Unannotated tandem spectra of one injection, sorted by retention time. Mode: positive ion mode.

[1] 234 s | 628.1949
73.048 26
207.031 46
223.063 267
241.073 38
266.998 170
281.050 176
285.009 45
297.082 88
299.062 36
341.017 158
355.070 896
359.028 30
371.101 999
429.089 144
445.120 273
593.158 75
611.169 49
628.195 498

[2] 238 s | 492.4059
102.090 22
102.128 999
251.047 167
307.107 245
363.173 558
380.171 50
419.234 282
432.807 59
436.237 72
475.298 521
492.401 287

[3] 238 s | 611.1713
73.046 122
149.043 174
221.081 136
223.063 206
267.006 200
268.001 167
281.061 103
299.060 247
326.973 147
355.071 999
356.069 298
371.105 943
429.085 211
550.820 96
550.878 144
551.307 96
593.159 348
593.220 149

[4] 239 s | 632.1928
223.062 135
225.061 135
268.995 132
283.051 166
343.017 133
355.068 134
356.072 186
357.068 652
358.067 285
359.066 446
372.100 159
373.098 623
374.099 391
375.099 498
448.119 144
449.116 208
597.144 143
632.191 999

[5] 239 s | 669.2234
59.062 239
279.099 19
400.988 23
608.901 9
609.231 28
669.224 999

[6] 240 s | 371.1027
59.062 48
73.048 146
101.059 54
111.044 73
129.054 353
147.064 107
149.044 36
241.180 86
250.965 109
259.190 98
265.018 49
266.998 631
268.977 61
281.051 126
285.009 155
299.061 29
355.069 999
371.100 404

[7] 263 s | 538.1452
207.031 327
209.011 24
223.062 999
225.042 153
281.051 698
297.082 93
299.061 289
415.036 29
503.106 90
521.118 310
538.144 191

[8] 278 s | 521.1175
147.065 63
149.043 25
207.031 297
221.084 24
223.062 730
225.042 133
265.018 38
281.050 999
297.081 124
299.061 304
326.966 56
341.019 31
384.950 21
400.984 118
415.036 90
503.108 221
521.117 541

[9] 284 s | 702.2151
207.031 31
223.063 169
266.999 119
281.050 190
285.009 34
297.082 122
299.061 40
315.093 38
341.018 284
355.070 738
359.028 57
371.101 688
429.089 470
445.120 474
519.138 41
667.177 136
685.188 21
702.215 999

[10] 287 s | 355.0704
73.048 139
73.054 31
165.065 79
216.889 62
234.899 175
250.965 62
252.924 72
266.998 500
268.979 48
278.973 27
285.009 145
294.858 56
294.923 106
295.197 73
296.891 56
338.225 66
338.337 90
355.070 999

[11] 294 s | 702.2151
207.032 30
223.062 148
266.998 100
281.050 157
285.009 29
297.082 115
299.062 32
315.092 35
341.017 257
355.069 619
359.029 48
371.101 620
429.089 433
445.120 453
519.137 45
651.144 28
667.177 139
702.214 999

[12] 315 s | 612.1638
207.031 100
223.063 291
225.042 41
265.020 25
266.998 61
281.051 999
297.082 677
299.061 312
355.070 779
371.100 40
373.081 85
595.138 226
612.164 536

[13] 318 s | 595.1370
207.032 95
223.063 202
225.042 39
256.964 25
265.016 26
266.998 102
281.050 999
285.008 26
297.082 573
299.061 279
355.069 905
371.102 101
373.079 54
516.811 31
534.966 21
595.139 290

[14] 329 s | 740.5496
88.112 109
281.051 33
299.066 8
341.018 11
415.029 6
415.048 9
429.090 15
503.107 37
556.504 13
557.510 49
662.738 14
678.911 10
680.208 6
680.500 9
680.760 15
681.502 57
722.794 5
740.550 999

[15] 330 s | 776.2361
223.062 90
266.999 74
281.051 203
285.009 20
297.082 82
299.061 44
341.018 176
355.070 525
359.028 33
371.101 530
389.110 34
415.037 41
429.089 285
445.120 296
503.108 182
519.138 70
741.197 183
776.233 999

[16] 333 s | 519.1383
73.047 37
147.064 111
149.044 65
207.031 33
221.084 78
223.061 24
239.093 24
265.019 37
281.051 999
299.062 234
326.965 177
341.017 126
344.978 39
359.030 38
415.035 308
475.382 27
503.107 393
519.139 537

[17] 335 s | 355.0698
73.048 47
102.129 99
166.076 141
170.091 128
183.083 178
199.070 93
216.893 145
229.040 99
234.900 503
250.979 52
266.999 304
285.006 111
295.195 376
355.069 999

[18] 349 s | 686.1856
207.032 40
223.062 97
266.998 136
279.158 23
281.051 186
285.008 44
297.081 69
299.061 43
341.017 75
355.070 908
371.101 673
373.080 46
391.283 47
429.089 152
445.121 77
579.102 22
669.155 32
686.182 999

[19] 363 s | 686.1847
207.031 33
223.062 112
266.998 136
281.050 197
285.008 34
297.082 89
299.061 40
341.017 29
355.069 999
371.101 913
373.079 54
429.088 97
669.157 27
686.183 822

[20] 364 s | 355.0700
73.046 113
91.054 22
165.070 26
216.891 38
229.037 26
234.901 101
234.918 19
234.946 19
250.968 103
252.911 51
266.999 375
268.977 61
285.010 92
294.862 35
294.924 95
296.889 18
339.037 27
355.070 999

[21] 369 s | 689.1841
223.062 60
224.064 42
225.060 46
281.049 58
282.051 68
283.050 69
298.083 37
355.069 90
356.071 180
357.067 176
358.068 170
371.101 66
372.102 103
373.101 138
374.100 117
430.089 43
432.087 62
689.182 999

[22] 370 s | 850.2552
221.084 17
223.063 45
266.999 50
281.051 111
297.082 50
299.061 25
341.018 120
355.070 519
359.028 24
371.102 402
415.037 25
429.089 195
445.121 249
503.109 65
519.139 43
577.128 32
815.216 170
850.254 999

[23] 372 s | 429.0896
73.046 42
88.113 34
147.064 97
149.042 50
162.945 63
185.115 58
222.025 61
249.027 36
264.267 37
310.283 29
324.987 83
341.017 661
359.027 136
369.263 113
369.391 57
378.271 251
378.775 89
429.088 999

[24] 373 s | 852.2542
281.050 49
341.017 48
343.015 33
355.070 192
356.070 98
357.068 138
371.101 149
372.102 79
373.099 108
429.089 54
430.089 36
431.087 65
445.120 66
446.121 46
447.118 81
505.107 30
817.216 148
852.252 999

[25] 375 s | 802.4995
124.998 14
184.072 132
223.971 62
445.201 130
463.212 56
516.506 13
532.233 190
579.532 31
617.497 11
715.458 475
717.587 14
733.475 16
739.566 12
742.573 12
772.508 11
773.016 12
799.889 23
802.495 999

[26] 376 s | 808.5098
184.071 20
451.218 30
721.475 371
805.898 10
808.507 999

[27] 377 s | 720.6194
124.999 22
184.073 999
185.076 488
186.078 364
187.080 42
702.590 43

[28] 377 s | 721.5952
125.001 8
184.073 197
185.076 120
186.077 140
187.080 35
188.081 9
703.588 6
719.281 7
721.604 999

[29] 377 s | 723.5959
510.525 14
534.535 7
540.534 150
664.526 347
723.600 999

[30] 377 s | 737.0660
264.268 7
294.280 18
295.287 12
516.504 20
516.522 39
517.516 68
534.519 91
535.531 77
540.536 27
580.544 53
707.530 105
708.033 15
708.056 6
734.720 25
737.067 999

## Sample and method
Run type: standard
Material: lipid standards
Data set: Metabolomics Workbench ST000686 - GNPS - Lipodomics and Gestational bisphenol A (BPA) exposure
